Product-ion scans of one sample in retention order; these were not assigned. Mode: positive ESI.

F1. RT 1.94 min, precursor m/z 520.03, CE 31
peaks = [(358.02,27),(196.09,100),(154.08,3)]

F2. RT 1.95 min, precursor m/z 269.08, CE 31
peaks = [(253.04,4),(251.99,100),(224.12,2),(223.10,28),(206.04,14)]

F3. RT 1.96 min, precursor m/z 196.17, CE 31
peaks = [(196.15,7),(181.06,13),(177.11,4),(169.19,9),(168.07,100),(164.01,20),(140.13,6),(133.14,8),(121.03,41),(89.06,7)]

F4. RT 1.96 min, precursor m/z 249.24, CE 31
peaks = [(249.18,25),(221.16,17),(178.15,39),(138.22,12),(137.12,100),(122.09,15),(113.14,25),(95.06,19),(85.16,25),(81.10,12)]

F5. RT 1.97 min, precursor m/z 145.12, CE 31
peaks = [(127.05,50),(103.13,5),(99.09,4),(98.10,1),(86.11,8),(85.11,100)]

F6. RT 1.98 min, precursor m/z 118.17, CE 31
peaks = [(72.15,100)]

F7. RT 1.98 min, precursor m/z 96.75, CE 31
peaks = [(88.18,3),(79.12,35),(78.16,3),(77.04,3),(69.22,100),(68.25,5),(55.42,5)]

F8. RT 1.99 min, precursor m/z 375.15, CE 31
peaks = [(358.04,100),(357.19,26),(340.13,70)]

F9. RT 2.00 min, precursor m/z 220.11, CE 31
peaks = [(203.24,2),(202.10,100),(184.10,27),(174.17,3),(116.09,5),(90.15,37),(72.08,2)]

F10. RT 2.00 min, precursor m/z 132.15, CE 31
peaks = [(86.13,100)]

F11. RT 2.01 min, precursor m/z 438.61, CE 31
peaks = [(421.21,100),(420.33,44),(419.45,32),(409.10,28),(397.19,35),(379.12,38),(337.32,41),(275.83,32),(209.16,60),(196.17,26)]

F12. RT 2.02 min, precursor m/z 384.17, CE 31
peaks = [(253.14,7),(252.11,100),(221.17,2),(220.12,2)]

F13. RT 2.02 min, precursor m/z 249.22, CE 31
peaks = [(249.31,24),(221.19,20),(179.25,11),(178.19,42),(137.13,100),(122.20,17),(113.01,21),(95.08,19),(85.08,25),(81.15,12)]

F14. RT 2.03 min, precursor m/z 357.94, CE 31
peaks = [(349.07,1),(341.21,2),(340.12,41),(339.19,4),(312.21,2),(311.23,2),(272.15,2),(196.07,100),(154.13,3),(137.13,3)]

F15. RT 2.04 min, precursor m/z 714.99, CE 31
peaks = [(696.21,6),(695.46,3),(693.71,4),(691.76,6),(683.33,3),(553.02,4),(519.84,7),(358.00,100),(357.40,15),(356.19,5)]

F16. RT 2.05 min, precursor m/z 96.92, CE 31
peaks = [(97.27,33),(79.14,40),(69.19,100),(55.29,11),(53.99,3)]

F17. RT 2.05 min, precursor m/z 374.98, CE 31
peaks = [(358.19,100),(357.36,92),(356.24,62),(353.36,14),(340.06,56),(316.36,11),(314.14,17),(299.17,24),(288.13,11),(272.35,20)]

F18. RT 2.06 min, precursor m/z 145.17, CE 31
peaks = [(127.04,54),(103.20,5),(99.09,4),(98.25,1),(86.12,7),(85.13,100)]

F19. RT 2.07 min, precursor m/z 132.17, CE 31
peaks = [(86.24,100)]

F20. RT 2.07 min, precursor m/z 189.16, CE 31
peaks = [(171.00,58),(143.11,100),(132.13,21)]

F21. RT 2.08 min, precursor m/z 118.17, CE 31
peaks = [(100.16,1),(72.11,100)]

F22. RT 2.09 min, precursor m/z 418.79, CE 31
peaks = [(407.15,45),(403.34,6),(401.16,14),(400.09,100),(397.64,10),(393.74,7),(388.13,14),(384.36,35),(378.51,5),(223.10,9)]

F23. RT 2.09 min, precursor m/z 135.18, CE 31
peaks = [(107.15,2),(89.16,100)]

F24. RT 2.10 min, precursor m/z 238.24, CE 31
peaks = [(231.02,9),(229.65,86),(226.01,14),(225.17,10),(224.07,31),(223.21,12),(215.16,100),(214.23,10),(207.02,11),(181.33,11)]

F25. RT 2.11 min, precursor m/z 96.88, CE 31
peaks = [(79.29,58),(70.00,4),(69.21,100),(67.97,4),(55.14,39)]

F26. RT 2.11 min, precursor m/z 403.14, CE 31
peaks = [(387.10,1),(386.05,12),(385.05,11),(368.06,2),(361.16,2),(358.15,15),(357.16,100),(342.14,1),(316.28,3),(315.15,27)]

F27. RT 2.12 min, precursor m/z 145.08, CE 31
peaks = [(127.12,48),(103.22,4),(99.20,4),(98.14,1),(86.18,6),(85.12,100)]

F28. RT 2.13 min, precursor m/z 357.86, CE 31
peaks = [(349.05,57),(347.93,42),(340.17,96),(339.22,74),(312.27,43),(311.01,40),(301.28,100),(298.16,62),(269.09,97),(196.03,63)]

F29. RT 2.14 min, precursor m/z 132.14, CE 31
peaks = [(86.16,100)]

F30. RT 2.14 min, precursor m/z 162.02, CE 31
peaks = [(162.15,34),(145.08,43),(144.11,100),(143.03,51),(134.16,23),(132.08,31),(130.06,24),(129.02,20),(116.16,25),(115.01,19)]

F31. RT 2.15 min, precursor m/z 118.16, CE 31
peaks = [(72.15,100)]

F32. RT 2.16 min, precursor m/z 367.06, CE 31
peaks = [(349.11,100),(331.14,12),(271.12,4),(229.17,13)]

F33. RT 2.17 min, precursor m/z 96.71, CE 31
peaks = [(81.18,4),(79.16,38),(78.13,2),(69.16,100),(68.16,9),(67.00,24),(56.40,3),(55.04,36),(53.04,5)]

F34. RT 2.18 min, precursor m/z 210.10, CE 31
peaks = [(193.10,46),(192.13,100),(191.19,33)]

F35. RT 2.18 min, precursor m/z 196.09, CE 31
peaks = [(179.13,6),(164.00,3),(154.06,100),(138.14,1),(137.10,44)]

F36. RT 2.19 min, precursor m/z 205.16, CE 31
peaks = [(188.08,100)]

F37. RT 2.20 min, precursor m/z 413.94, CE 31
peaks = [(210.12,84),(209.08,19),(206.17,2),(205.08,100),(193.26,8),(192.14,16),(191.16,7),(189.06,1),(188.11,32),(146.08,3)]

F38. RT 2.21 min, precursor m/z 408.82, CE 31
peaks = [(205.08,100),(188.10,29),(146.18,2)]

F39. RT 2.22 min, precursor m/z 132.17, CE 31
peaks = [(86.12,100)]

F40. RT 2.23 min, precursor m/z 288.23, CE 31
peaks = [(243.12,9),(230.11,8),(229.11,100),(227.29,3),(186.80,3),(145.23,27),(144.60,16),(127.99,3),(126.88,40),(85.08,56)]

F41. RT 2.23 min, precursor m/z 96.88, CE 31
peaks = [(97.22,12),(79.15,28),(69.09,100),(56.31,8),(55.23,4)]

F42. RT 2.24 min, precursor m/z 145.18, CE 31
peaks = [(127.08,56),(118.07,14),(103.13,5),(99.17,4),(98.25,1),(86.14,7),(85.13,100)]

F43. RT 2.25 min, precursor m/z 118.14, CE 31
peaks = [(100.12,2),(72.11,100)]

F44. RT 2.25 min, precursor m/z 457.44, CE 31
peaks = [(448.93,49),(448.27,100),(426.16,17),(411.09,28),(393.22,25),(351.35,66),(275.13,13),(223.13,55),(171.14,13),(152.11,12)]

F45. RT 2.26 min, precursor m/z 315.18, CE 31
peaks = [(302.97,4),(301.35,28),(297.14,15),(244.71,6),(230.08,10),(229.08,100),(227.22,4),(221.16,4),(202.17,6),(201.11,64)]

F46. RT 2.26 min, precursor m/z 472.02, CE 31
peaks = [(463.32,9),(454.05,12),(422.97,9),(422.32,18),(413.49,8),(358.89,8),(357.91,100),(342.14,13),(229.06,40),(201.16,17)]

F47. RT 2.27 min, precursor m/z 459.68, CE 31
peaks = [(450.63,100),(449.37,7),(446.14,42),(443.13,51),(427.16,24),(412.39,16),(393.49,11),(377.15,14),(368.22,51),(156.11,67)]

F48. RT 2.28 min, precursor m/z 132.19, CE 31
peaks = [(86.15,100)]

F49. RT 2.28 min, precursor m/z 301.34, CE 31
peaks = [(245.25,17),(244.19,100),(230.22,9),(220.26,25),(203.20,14),(202.14,10),(201.18,56),(160.11,20),(159.15,15),(145.14,43)]

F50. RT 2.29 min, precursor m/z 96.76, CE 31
peaks = [(79.13,96),(69.15,100),(68.27,20),(55.14,27)]

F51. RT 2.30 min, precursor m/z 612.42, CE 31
peaks = [(600.45,100),(594.61,19),(574.75,65),(569.57,15),(560.75,18),(551.51,15),(526.58,17),(508.28,18),(490.28,17),(451.28,13)]

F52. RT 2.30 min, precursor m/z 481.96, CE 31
peaks = [(470.53,42),(469.74,27),(467.21,100),(461.46,20),(455.78,12),(442.60,12),(421.75,8),(373.23,10),(258.25,8),(175.19,9)]

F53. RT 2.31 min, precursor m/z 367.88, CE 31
peaks = [(356.62,3),(354.32,5),(353.36,100),(350.20,7),(349.10,2),(338.24,2),(314.62,1),(303.88,15),(268.99,9),(235.99,6)]

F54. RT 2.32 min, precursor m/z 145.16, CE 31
peaks = [(127.05,52),(103.09,5),(99.11,4),(86.09,6),(85.12,100)]

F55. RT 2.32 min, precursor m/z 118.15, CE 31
peaks = [(100.16,1),(72.12,100)]

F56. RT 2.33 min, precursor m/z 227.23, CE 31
peaks = [(210.15,7),(209.14,100),(117.15,2),(100.13,6)]

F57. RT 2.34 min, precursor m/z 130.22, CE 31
peaks = [(130.18,47),(111.98,2),(84.16,4),(75.17,3),(74.13,100),(72.16,1),(57.12,14)]

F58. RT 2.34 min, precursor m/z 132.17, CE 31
peaks = [(86.14,100),(75.22,3),(74.10,2)]

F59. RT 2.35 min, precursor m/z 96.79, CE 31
peaks = [(79.22,40),(78.21,6),(69.12,100),(68.19,8),(55.19,11)]

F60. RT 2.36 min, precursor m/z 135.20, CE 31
peaks = [(107.06,2),(89.13,100)]

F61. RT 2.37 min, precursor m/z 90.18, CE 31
peaks = [(90.17,1),(73.17,5),(72.14,100),(62.04,29),(61.22,6),(60.61,2)]

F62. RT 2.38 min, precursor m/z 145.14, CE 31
peaks = [(127.06,51),(103.12,5),(99.18,4),(98.17,1),(88.16,1),(86.11,6),(85.13,100)]

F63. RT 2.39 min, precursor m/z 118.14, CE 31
peaks = [(72.14,100)]

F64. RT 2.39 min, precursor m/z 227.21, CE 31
peaks = [(210.22,3),(209.17,100),(117.17,2),(100.16,6)]

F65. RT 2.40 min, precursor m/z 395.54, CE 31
peaks = [(386.40,23),(377.24,25),(376.13,14),(358.15,11),(351.24,17),(350.11,100),(332.11,12),(274.94,15),(225.29,55),(156.12,11)]

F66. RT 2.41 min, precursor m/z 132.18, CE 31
peaks = [(86.10,100)]

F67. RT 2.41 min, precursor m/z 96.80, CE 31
peaks = [(97.15,10),(79.18,100),(69.20,99),(68.26,32),(67.00,15),(55.15,35)]

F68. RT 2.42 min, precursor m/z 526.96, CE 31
peaks = [(514.94,100),(508.39,5),(490.19,6),(483.77,4),(481.37,4),(475.14,7),(449.15,3),(441.21,3),(423.45,5),(156.11,3)]

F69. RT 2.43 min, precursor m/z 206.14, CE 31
peaks = [(206.07,18),(188.99,10),(188.00,100),(179.23,1),(178.09,2),(174.08,1),(161.08,1),(160.10,6)]

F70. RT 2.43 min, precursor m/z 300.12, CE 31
peaks = [(283.14,100)]

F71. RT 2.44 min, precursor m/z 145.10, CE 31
peaks = [(127.05,54),(103.10,5),(99.09,5),(98.13,1),(86.12,7),(85.11,100)]

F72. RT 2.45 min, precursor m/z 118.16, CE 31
peaks = [(100.13,2),(72.13,100)]

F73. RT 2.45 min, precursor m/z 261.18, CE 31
peaks = [(245.19,1),(244.13,27),(243.15,6),(198.14,6),(185.10,1),(148.12,1),(133.15,2),(132.12,100),(86.15,28)]

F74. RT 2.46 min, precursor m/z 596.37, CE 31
peaks = [(527.15,11),(525.99,21),(502.60,30),(501.82,66),(492.97,11),(488.45,17),(487.83,41),(460.64,100),(452.46,17),(403.73,6)]

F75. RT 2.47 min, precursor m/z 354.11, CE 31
peaks = [(338.11,6),(337.07,43),(336.02,8),(319.07,5),(318.10,5),(309.06,11),(308.07,100),(297.09,6),(278.92,5),(178.15,12)]

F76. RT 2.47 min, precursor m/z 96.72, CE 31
peaks = [(79.14,58),(78.22,5),(69.11,100),(67.90,10),(67.20,4),(57.22,8),(55.09,9)]

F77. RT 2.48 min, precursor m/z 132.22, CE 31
peaks = [(86.10,100)]

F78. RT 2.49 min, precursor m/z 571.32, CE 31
peaks = [(525.97,19),(460.60,100),(454.73,3),(453.43,8),(452.40,84),(444.40,3),(443.51,13),(439.46,4),(438.42,57),(402.81,12)]

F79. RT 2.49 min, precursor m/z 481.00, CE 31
peaks = [(469.18,52),(455.80,51),(440.19,11),(438.18,100),(432.15,66),(422.86,12),(418.78,12),(379.11,26),(266.19,16),(248.18,10)]

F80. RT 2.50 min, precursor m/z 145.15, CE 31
peaks = [(127.03,50),(103.12,5),(99.15,4),(98.00,1),(86.11,6),(85.13,100)]

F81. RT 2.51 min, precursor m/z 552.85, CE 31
peaks = [(543.91,57),(542.38,9),(511.20,9),(484.03,45),(277.20,10),(276.17,100),(260.14,5),(259.07,38),(242.23,10),(165.13,11)]

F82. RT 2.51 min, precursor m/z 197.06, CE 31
peaks = [(180.17,2),(178.99,100),(169.26,5),(165.05,1),(163.96,4),(151.12,7),(124.07,6),(70.07,2)]

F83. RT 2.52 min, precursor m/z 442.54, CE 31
peaks = [(431.85,5),(427.32,26),(409.24,6),(277.22,16),(276.12,100),(260.10,4),(259.10,41),(242.10,5),(165.19,19),(156.18,20)]

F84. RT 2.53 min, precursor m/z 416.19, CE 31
peaks = [(399.07,100),(398.33,11),(353.24,1),(343.15,5),(340.14,2)]

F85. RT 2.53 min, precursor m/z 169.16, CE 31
peaks = [(152.12,14),(151.08,100)]

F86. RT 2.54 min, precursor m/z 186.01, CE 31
peaks = [(168.11,5),(167.06,30),(156.97,2),(139.17,1),(111.09,9),(110.10,100)]

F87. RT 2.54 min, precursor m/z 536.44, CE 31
peaks = [(524.30,100),(521.08,5),(508.31,3),(493.09,5),(490.43,9),(484.67,7),(462.42,3),(450.52,4),(437.57,6),(377.25,3)]

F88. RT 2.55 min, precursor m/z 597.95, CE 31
peaks = [(588.38,21),(587.70,21),(586.87,21),(579.43,30),(539.46,31),(534.18,24),(524.65,23),(413.11,39),(412.30,27),(223.19,100)]

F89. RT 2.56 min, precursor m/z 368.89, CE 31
peaks = [(360.36,36),(351.26,28),(350.11,34),(341.20,29),(324.44,40),(322.19,48),(298.24,37),(297.16,42),(185.10,100),(179.16,27)]

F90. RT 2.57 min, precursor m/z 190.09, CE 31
peaks = [(190.07,22),(173.09,9),(172.01,100),(162.13,1),(144.14,7)]

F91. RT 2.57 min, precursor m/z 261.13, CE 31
peaks = [(245.21,1),(244.12,28),(243.29,7),(229.07,1),(198.10,5),(148.10,1),(133.14,2),(132.11,100),(86.19,24)]

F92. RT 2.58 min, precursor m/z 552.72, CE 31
peaks = [(543.86,72),(539.41,5),(511.75,12),(483.79,30),(277.14,19),(276.11,100),(260.22,6),(259.15,35),(242.08,15),(165.18,9)]

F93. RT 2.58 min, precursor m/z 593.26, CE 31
peaks = [(584.06,19),(581.30,2),(579.71,100),(576.63,1),(575.25,10),(574.41,2),(572.18,87),(553.81,1),(552.70,8),(366.14,1)]

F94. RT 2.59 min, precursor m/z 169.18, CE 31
peaks = [(152.17,3),(151.15,100),(150.19,17)]

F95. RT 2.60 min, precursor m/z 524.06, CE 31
peaks = [(511.88,58),(498.52,22),(492.90,95),(490.14,24),(480.77,22),(475.27,27),(469.27,100),(462.02,14),(459.88,21),(418.94,26)]

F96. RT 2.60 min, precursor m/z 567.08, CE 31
peaks = [(557.99,10),(552.66,2),(515.87,29),(512.15,21),(511.40,100),(483.67,3),(333.03,8),(206.04,2),(204.96,7),(177.15,8)]

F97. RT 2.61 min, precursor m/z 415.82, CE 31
peaks = [(406.99,7),(406.07,9),(398.13,41),(397.07,44),(386.01,8),(378.10,7),(356.06,100),(355.10,17),(339.21,6),(338.15,6)]

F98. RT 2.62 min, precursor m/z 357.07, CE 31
peaks = [(340.11,100)]

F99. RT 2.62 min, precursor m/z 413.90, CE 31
peaks = [(397.19,50),(396.17,53),(395.24,56),(381.72,23),(369.17,29),(355.98,20),(354.98,100),(340.18,22),(339.19,25),(311.58,20)]

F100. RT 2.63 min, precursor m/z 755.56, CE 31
peaks = [(743.56,36),(720.76,11),(703.88,31),(687.26,16),(681.70,100),(664.70,13),(663.86,12),(644.98,42),(644.33,21),(551.62,10)]

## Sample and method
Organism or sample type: Rattus norvegicus
Instrument: Thermo Q Exactive Orbitrap
Run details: material: brain tissue; method: positive mode, reversed phase C18-PFP; chromatography: Reversed phase; ACE Excel 2 C18-PFP (100 x 2.1mm, 2um)
Project: Cocaine administration and withdrawal
